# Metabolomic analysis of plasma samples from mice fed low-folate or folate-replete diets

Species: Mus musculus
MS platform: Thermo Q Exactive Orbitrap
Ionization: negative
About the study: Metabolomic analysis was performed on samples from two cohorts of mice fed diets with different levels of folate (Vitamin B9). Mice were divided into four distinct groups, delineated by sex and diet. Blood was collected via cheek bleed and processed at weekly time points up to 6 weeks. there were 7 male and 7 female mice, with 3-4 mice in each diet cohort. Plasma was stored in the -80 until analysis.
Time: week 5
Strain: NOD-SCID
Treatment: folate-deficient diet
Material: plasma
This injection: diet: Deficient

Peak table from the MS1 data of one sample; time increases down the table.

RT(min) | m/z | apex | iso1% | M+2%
2.18 | 273.171 | 9.1e4 | - | -
2.18 | 227.129 | 8.0e4 | - | -
2.18 | 149.061 | 7.4e4 | - | -
2.18 | 199.098 | 7.2e4 | - | -
2.18 | 215.093 | 6.7e4 | - | -
2.18 | 285.171 | 6.5e4 | - | -
2.18 | 185.082 | 6.3e4 | - | -
2.18 | 269.103 | 6.0e4 | - | -
2.18 | 305.176 | 5.8e4 | - | -
2.18 | 271.156 | 5.0e4 | - | -
2.18 | 125.097 | 4.3e4 | - | -
2.20 | 261.135 | 2.7e5 | - | -
2.20 | 125.900 | 2.6e5 | - | -
2.20 | 163.040 | 1.6e5 | - | -
2.20 | 329.031 | 1.6e5 | - | -
2.20 | 298.167 | 1.5e5 | - | -
2.20 | 207.013 | 1.4e5 | - | -
2.20 | 429.178 | 1.1e5 | - | -
2.20 | 400.199 | 1.0e5 | - | -
2.20 | 277.112 | 8.9e4 | - | -
2.20 | 195.139 | 8.7e4 | - | -
2.20 | 81.046 | 6.0e4 | - | -
2.20 | 143.916 | 4.8e4 | - | -
2.20 | 252.088 | 4.7e4 | - | -
2.20 | 254.104 | 4.6e4 | - | -
2.20 | 845.646 | 4.1e4 | - | -
2.22 | 243.161 | 2.7e5 | - | -
2.22 | 164.072 | 7.7e4 | - | -
2.22 | 201.077 | 5.9e4 | - | -
2.22 | 75.009 | 4.4e4 | - | -
2.24 | 295.131 | 2.9e5 | 14 | -
2.24 | 321.148 | 1.2e5 | - | -
2.24 | 191.020 | 7.7e4 | - | -
2.24 | 121.077 | 6.2e4 | - | -
2.24 | 140.072 | 6.2e4 | - | -
2.24 | 619.052 | 4.4e4 | - | -
2.24 | 740.526 | 3.5e4 | - | -
2.26 | 94.069 | 9.7e4 | - | -
2.26 | 226.018 | 7.7e4 | - | -
2.26 | 329.192 | 5.8e4 | - | -
2.26 | 261.150 | 4.9e4 | - | -
2.26 | 208.065 | 4.4e4 | - | -
2.26 | 159.067 | 4.3e4 | - | -
2.26 | 389.183 | 3.9e4 | - | -
2.26 | 317.092 | 3.5e4 | - | -
2.26 | 114.056 | 3.2e4 | - | -
2.27 | 182.046 | 1.8e5 | - | -
2.27 | 116.929 | 1.1e5 | - | -
2.27 | 795.564 | 3.6e4 | - | -
2.27 | 328.123 | 3.5e4 | - | -
2.27 | 889.575 | 3.0e4 | - | -
2.27 | 110.025 | 2.8e4 | - | -
2.29 | 242.050 | 1.7e5 | - | -
2.29 | 138.056 | 4.9e4 | - | -
2.29 | 296.115 | 2.7e4 | - | -
2.31 | 133.087 | 5.2e4 | - | -
2.31 | 816.581 | 2.7e4 | - | -
2.33 | 169.099 | 2.5e5 | - | -
2.33 | 146.025 | 7.3e4 | - | -
2.33 | 144.046 | 6.8e4 | - | -
2.33 | 632.330 | 3.5e4 | - | -
2.33 | 221.183 | 3.1e4 | - | -
2.33 | 181.062 | 3.0e4 | - | -
2.35 | 194.906 | 1.3e5 | - | -
2.35 | 216.071 | 3.5e4 | - | -
2.37 | 203.002 | 1.2e5 | - | -
2.37 | 232.024 | 9.6e4 | - | -
2.37 | 213.964 | 5.6e4 | - | -
2.39 | 224.023 | 1.9e5 | 13 | -
2.39 | 92.984 | 1.8e5 | - | -
2.39 | 130.088 | 1.0e5 | - | -
2.39 | 86.025 | 2.9e4 | - | -
2.41 | 390.054 | 4.5e4 | - | -
2.45 | 199.007 | 1.2e5 | - | -
2.45 | 93.001 | 2.8e4 | - | -
2.45 | 166.041 | 2.8e4 | - | -
2.45 | 172.106 | 2.7e4 | - | -
2.47 | 149.001 | 1.2e5 | - | -
2.47 | 173.991 | 6.9e4 | - | -
2.47 | 91.065 | 5.6e4 | - | -
2.47 | 188.003 | 4.8e4 | - | -
2.47 | 125.061 | 4.6e4 | - | -
2.49 | 137.025 | 1.9e5 | - | -
2.49 | 136.017 | 1.1e5 | - | -
2.49 | 227.998 | 6.3e4 | - | -
2.49 | 195.067 | 4.1e4 | - | -
2.51 | 371.067 | 3.0e4 | - | -
2.53 | 74.025 | 8.8e4 | - | -
2.53 | 164.036 | 3.1e4 | - | -
2.53 | 893.580 | 3.0e4 | - | -
2.55 | 180.034 | 4.5e4 | - | -
2.55 | 281.151 | 3.7e4 | - | -
2.55 | 136.041 | 2.9e4 | - | -
2.57 | 171.013 | 1.1e5 | - | -
2.57 | 171.832 | 4.3e4 | - | -
2.57 | 167.083 | 3.9e4 | - | -
2.57 | 217.996 | 3.8e4 | - | -
2.57 | 860.543 | 3.4e4 | - | -
2.57 | 189.132 | 3.1e4 | - | -
2.59 | 169.834 | 7.9e4 | - | -
2.59 | 199.062 | 3.2e4 | - | -
2.59 | 93.019 | 2.8e4 | - | -
2.61 | 242.177 | 3.2e5 | 13 | -
2.61 | 165.056 | 2.8e5 | - | -
2.61 | 187.062 | 8.5e4 | - | -
2.61 | 170.102 | 2.8e4 | - | -
2.63 | 167.837 | 8.1e4 | - | -
2.63 | 145.051 | 2.9e4 | - | -
2.65 | 202.018 | 1.4e5 | - | -
2.65 | 212.003 | 5.2e4 | - | -
2.65 | 203.083 | 4.3e4 | - | -
2.67 | 192.064 | 3.7e4 | - | -
2.67 | 147.045 | 3.5e4 | - | -
2.69 | 253.018 | 1.3e5 | - | -
2.69 | 395.992 | 5.9e4 | - | -
2.71 | 150.056 | 3.4e4 | - | -
2.71 | 96.009 | 3.2e4 | - | -
2.73 | 98.025 | 1.1e5 | - | -
2.73 | 181.992 | 9.3e4 | - | -
2.73 | 148.041 | 9.1e4 | - | -
2.73 | 248.006 | 5.4e4 | - | -
2.73 | 224.093 | 3.5e4 | - | -
2.77 | 220.065 | 1.5e5 | - | -
2.77 | 118.041 | 2.7e4 | - | -
2.79 | 143.035 | 2.2e5 | - | -
2.79 | 173.987 | 4.9e4 | - | -
2.81 | 112.041 | 1.4e5 | - | -
2.81 | 366.033 | 1.1e5 | - | -
2.81 | 242.013 | 3.3e4 | - | -
2.83 | 109.041 | 7.3e4 | - | -
2.83 | 273.065 | 7.3e4 | - | -
2.83 | 226.018 | 4.0e4 | - | -
2.83 | 183.078 | 2.8e4 | - | -
2.83 | 200.174 | 2.7e4 | - | -
2.87 | 376.038 | 6.7e4 | - | -
2.89 | 157.034 | 4.2e4 | - | -
2.89 | 204.982 | 3.2e4 | - | -
2.89 | 178.966 | 2.7e4 | - | -
2.91 | 127.040 | 3.2e4 | - | -
2.93 | 241.120 | 7.3e4 | - | -
2.93 | 194.050 | 7.1e4 | - | -
2.93 | 273.092 | 3.0e4 | - | -
2.95 | 233.104 | 3.1e4 | - | -
2.95 | 171.057 | 2.9e4 | - | -
2.97 | 279.996 | 2.5e5 | 11 | 9
2.97 | 249.088 | 6.1e4 | - | -
2.97 | 341.125 | 5.1e4 | - | -
2.99 | 156.067 | 1.6e5 | - | -
2.99 | 121.077 | 2.7e4 | - | -
3.01 | 188.093 | 2.3e5 | 10 | -
3.01 | 121.041 | 1.4e5 | - | -
3.01 | 241.083 | 4.7e4 | - | -
3.03 | 244.029 | 8.0e4 | - | -
3.03 | 352.017 | 4.1e4 | - | -
3.03 | 429.178 | 2.7e4 | - | -
3.03 | 277.060 | 2.7e4 | - | -
3.05 | 337.039 | 7.2e4 | - | -
3.05 | 134.061 | 6.0e4 | - | -
3.05 | 342.114 | 4.0e4 | - | -
3.05 | 148.044 | 3.4e4 | - | -
3.05 | 152.072 | 3.4e4 | - | -
3.05 | 281.140 | 3.3e4 | - | -
3.05 | 153.076 | 3.0e4 | - | -
3.05 | 228.126 | 2.9e4 | - | -
3.07 | 144.046 | 2.7e5 | - | -
3.07 | 247.119 | 6.9e4 | - | -
3.07 | 198.069 | 5.1e4 | - | -
3.07 | 137.061 | 2.8e4 | - | -
3.09 | 275.104 | 7.1e4 | - | -
3.09 | 201.114 | 6.3e4 | - | -
3.09 | 301.112 | 2.9e4 | - | -
3.09 | 263.104 | 2.9e4 | - | -
3.11 | 364.020 | 3.3e4 | - | -
3.13 | 319.141 | 7.2e4 | - | -
3.13 | 263.060 | 4.8e4 | - | -
3.13 | 149.028 | 3.5e4 | - | -
3.15 | 253.145 | 8.2e4 | - | -
3.15 | 367.162 | 3.9e4 | - | -
3.15 | 208.935 | 3.3e4 | - | -
3.17 | 138.020 | 1.2e5 | - | -
3.17 | 419.059 | 6.9e4 | - | -
3.17 | 187.117 | 5.9e4 | - | -
3.17 | 321.148 | 5.3e4 | - | -
3.17 | 130.066 | 2.9e4 | - | -
3.17 | 234.081 | 2.7e4 | - | -
3.19 | 199.000 | 1.1e5 | - | -
3.19 | 218.046 | 7.1e4 | - | -
3.19 | 156.046 | 4.0e4 | - | -
3.19 | 246.008 | 3.2e4 | - | -
3.21 | 151.052 | 8.0e4 | - | -
3.21 | 124.041 | 3.5e4 | - | -
3.23 | 126.056 | 3.2e4 | - | -
3.23 | 260.151 | 2.7e4 | - | -
3.23 | 169.051 | 2.7e4 | - | -
3.25 | 146.061 | 3.1e4 | - | -
3.29 | 188.072 | 6.5e4 | - | -
3.29 | 259.046 | 5.6e4 | - | -
3.29 | 131.035 | 3.9e4 | - | -
3.29 | 308.099 | 3.5e4 | - | -
3.31 | 350.005 | 3.2e4 | - | -
